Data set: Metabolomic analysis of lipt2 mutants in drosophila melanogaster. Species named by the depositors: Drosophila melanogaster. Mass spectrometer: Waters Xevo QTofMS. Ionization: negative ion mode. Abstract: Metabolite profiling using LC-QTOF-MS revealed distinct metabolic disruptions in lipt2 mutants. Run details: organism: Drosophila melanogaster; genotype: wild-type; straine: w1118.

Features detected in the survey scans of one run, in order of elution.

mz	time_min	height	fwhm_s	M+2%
549.356	16.73	5.3e1	7	-
955.631	16.73	4.6e1	5	-
715.562	16.73	4.3e1	6	-
522.322	16.74	2.4e2	7	9
591.275	16.75	8.6e1	8	-
683.446	16.75	4.5e1	6	-
403.270	16.76	4.3e1	11	-
699.472	16.80	8.6e1	20	-
700.433	16.81	8.4e1	6	-
745.460	16.81	4.5e1	16	-
253.216	16.83	7.5e1	19	-
819.636	16.83	5.6e1	21	-
660.451	16.84	1.6e2	8	-
797.599	16.88	4.8e1	6	-
675.387	16.89	8.9e1	8	-
284.267	16.89	8.1e1	13	-
735.453	16.89	6.8e1	15	-
769.370	16.89	4.9e1	10	-
280.236	16.90	4.7e1	16	-
675.397	16.91	7.4e1	8	-
700.467	16.91	6.9e1	8	-
256.238	16.91	5.7e1	10	-
900.571	16.91	5.6e1	6	-
96.959	16.92	6.1e1	7	-
795.595	16.94	8.5e1	15	71
200.097	16.97	6.9e1	11	-
72.945	16.97	6.9e1	8	-
736.465	16.97	5.4e1	8	-
686.474	16.98	1.8e2	4	-
70.947	16.98	6.0e1	10	-
112.985	17.00	1.8e2	3	-
699.476	17.00	1.4e2	3	-
141.015	17.02	5.2e3	4	-
127.000	17.02	1.0e3	4	-
59.015	17.02	3.5e2	4	-
141.224	17.02	3.3e2	3	-
291.008	17.02	2.9e2	4	-
181.071	17.02	1.8e2	4	-
209.004	17.02	1.6e2	4	-
116.974	17.02	1.4e2	3	-
455.012	17.02	1.2e2	2	-
759.493	17.02	9.6e1	3	-
305.022	17.03	7.9e2	3	-
223.020	17.03	5.9e2	3	-
403.001	17.03	4.7e2	3	-
485.002	17.03	3.0e2	3	-
567.005	17.03	2.0e2	3	-
568.972	17.03	1.1e2	2	-
486.970	17.03	1.1e2	3	-
156.990	17.04	7.1e2	5	-
320.997	17.04	4.4e2	4	-
418.973	17.04	2.6e2	4	-
500.976	17.04	2.2e2	3	-
238.993	17.04	1.9e2	4	-
598.956	17.04	1.6e2	3	-
336.969	17.04	1.5e2	4	-
516.950	17.04	1.3e2	3	-
434.950	17.04	1.1e2	3	-
584.952	17.04	1.1e2	4	-
680.954	17.04	9.8e1	3	-
614.934	17.05	4.6e1	4	-
142.975	17.06	1.5e2	6	-
128.960	17.09	4.4e1	4	-
201.024	17.11	7.0e1	3	-
299.002	17.11	5.5e1	6	-
284.992	17.11	5.4e1	5	-
187.009	17.12	5.0e1	6	-
219.002	17.12	4.2e1	6	-
217.002	17.13	1.0e3	5	-
202.986	17.13	6.7e2	6	-
188.971	17.13	2.1e2	7	-
374.991	17.13	2.0e2	3	-
518.958	17.13	5.0e1	3	-
360.977	17.14	2.3e2	4	-
346.957	17.16	8.5e1	7	-
182.964	17.19	7.6e1	18	-
240.970	17.20	1.3e2	22	-
242.966	17.20	9.0e1	17	-
173.971	17.20	4.8e1	8	-
231.979	17.24	1.1e2	8	-
226.952	17.32	4.8e1	7	-
202.984	17.49	4.8e1	15	-
126.999	17.58	5.0e1	15	-
127.000	17.85	4.8e1	6	-
181.070	18.03	5.5e1	52	-
217.003	18.08	4.1e1	4	-
156.990	18.11	1.7e2	85	-
142.974	18.21	6.1e1	80	-
217.002	18.21	5.0e1	3	-
127.001	18.37	5.7e1	75	-
181.070	18.41	6.3e1	27	-
217.001	18.41	4.1e1	13	-
141.016	18.45	1.5e2	93	-
181.070	18.51	6.3e1	28	-
217.005	18.52	5.7e1	4	-
217.002	18.61	4.1e1	5	-
108.902	19.22	7.6e1	50	-
116.928	19.28	1.4e2	83	-
110.900	19.33	5.3e1	58	-
